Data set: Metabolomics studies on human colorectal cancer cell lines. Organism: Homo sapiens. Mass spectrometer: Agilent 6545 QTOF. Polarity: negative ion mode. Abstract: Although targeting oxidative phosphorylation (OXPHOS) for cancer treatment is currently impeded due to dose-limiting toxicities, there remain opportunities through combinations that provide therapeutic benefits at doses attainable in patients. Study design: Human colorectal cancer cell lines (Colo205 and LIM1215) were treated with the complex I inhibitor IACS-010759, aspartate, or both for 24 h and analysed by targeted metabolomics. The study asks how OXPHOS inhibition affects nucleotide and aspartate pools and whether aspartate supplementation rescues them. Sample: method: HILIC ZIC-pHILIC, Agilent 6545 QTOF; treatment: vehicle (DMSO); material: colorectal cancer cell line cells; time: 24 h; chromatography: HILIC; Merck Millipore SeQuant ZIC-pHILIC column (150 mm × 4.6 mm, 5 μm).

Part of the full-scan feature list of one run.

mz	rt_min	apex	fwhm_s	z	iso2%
202.066	14.84	4.1e3	24	-	-
242.041	14.84	3.3e3	26	-	-
258.940	14.84	3.2e3	66	-	-
405.102	14.84	2.3e3	16	-	-
305.066	14.84	2.1e3	18	-	-
187.079	14.85	2.0e3	12	-	-
354.053	14.86	8.1e3	23	1	-
138.001	14.86	4.2e3	130	-	-
148.040	14.86	2.1e3	28	-	-
137.987	14.87	8.7e3	149	-	-
167.037	14.87	4.2e3	20	-	-
101.037	14.87	2.0e3	28	-	-
298.912	14.87	2.0e3	70	-	-
167.021	14.88	7.5e3	22	-	-
257.934	14.88	2.0e3	20	-	-
494.991	14.89	2.3e3	10	-	-
305.044	14.90	3.2e3	45	-	-
572.078	14.90	2.2e3	22	-	-
430.972	14.90	2.1e3	24	-	-
603.986	14.90	2.1e3	7	-	-
356.030	14.90	2.0e3	16	-	-
92.996	14.90	1.9e3	13	-	-
101.025	14.91	4.0e3	24	-	-
189.034	14.91	3.0e3	17	-	-
192.030	14.91	2.0e3	25	-	-
203.055	14.93	2.4e3	22	-	-
562.899	14.93	2.4e3	10	-	-
252.065	14.94	2.2e3	12	-	-
149.045	14.95	7.2e3	20	1	-
300.041	14.97	2.0e3	14	-	-
191.056	14.98	3.2e3	24	-	-
325.205	14.98	2.2e3	18	3	-
71.024	14.99	6.8e3	32	-	-
149.060	14.99	4.3e3	20	-	-
310.900	14.99	3.6e3	17	-	-
155.962	14.99	3.1e3	39	-	-
211.001	14.99	2.1e3	17	-	-
418.097	15.00	2.8e3	3	-	-
235.025	15.00	1.9e3	64	-	-
416.111	15.03	2.9e3	26	-	-
252.064	15.04	2.2e3	7	-	-
394.998	15.06	3.5e3	7	-	-
161.045	15.06	2.7e3	47	-	-
330.999	15.06	2.6e3	28	-	-
526.039	15.08	3.2e3	41	-	-
325.205	15.08	2.5e3	4	-	-
337.925	15.09	4.5e3	43	-	-
294.901	15.09	2.7e3	31	-	-
139.999	15.09	2.3e3	55	-	-
173.974	15.11	6.2e3	42	-	-
171.012	15.11	3.5e3	34	-	-
115.934	15.11	3.3e3	173	-	-
435.105	15.12	3.8e3	7	-	-
411.089	15.13	3.3e3	28	-	-
252.065	15.13	2.6e3	15	-	-
239.158	15.13	2.6e3	49	-	-
391.908	15.13	2.6e3	28	-	-
603.987	15.13	2.4e3	7	-	-
300.045	15.13	2.3e3	18	-	-
163.025	15.14	9.3e3	23	-	-
353.079	15.15	5.6e3	45	-	-
163.040	15.15	5.4e3	24	-	-
353.100	15.15	2.9e3	20	-	-
156.958	15.15	2.5e3	4	-	-
394.997	15.16	3.5e3	5	-	-
100.934	15.16	3.4e3	186	-	-
170.998	15.17	7.2e3	85	-	-
292.911	15.17	5.3e3	35	-	-
238.127	15.17	2.3e3	33	-	-
154.058	15.17	2.2e3	14	-	-
103.004	15.18	2.3e3	24	-	-
136.951	15.20	6.9e3	47	-	-
164.038	15.20	4.7e3	22	-	-
188.955	15.21	2.4e3	37	-	-
164.053	15.21	2.3e3	27	-	-
96.990	15.23	4.1e3	16	-	-
314.929	15.23	2.3e3	24	-	-
325.538	15.23	2.0e3	24	-	-
313.951	15.24	6.4e3	41	1	-
235.953	15.24	6.0e3	197	-	-
122.968	15.24	5.6e3	213	-	-
235.972	15.24	2.8e3	14	-	-
234.953	15.24	2.1e3	7	-	-
156.949	15.25	3.6e3	14	-	-
233.039	15.25	2.2e3	45	-	-
127.026	15.26	4.5e3	28	-	-
411.088	15.27	3.1e3	14	-	-
281.002	15.27	2.8e3	32	-	-
444.996	15.29	3.1e3	27	-	-
127.040	15.29	2.8e3	26	-	-
111.001	15.29	2.4e3	4	-	-
406.901	15.29	2.2e3	34	-	-
358.879	15.29	2.2e3	37	-	-
280.102	15.31	2.0e3	19	-	-
365.002	15.32	2.4e3	15	-	-
159.066	15.32	2.1e3	48	-	-
346.991	15.32	2.1e3	15	-	-
155.947	15.33	6.0e3	38	-	-
326.034	15.33	3.2e3	6	-	-
189.076	15.33	2.4e3	65	-	-
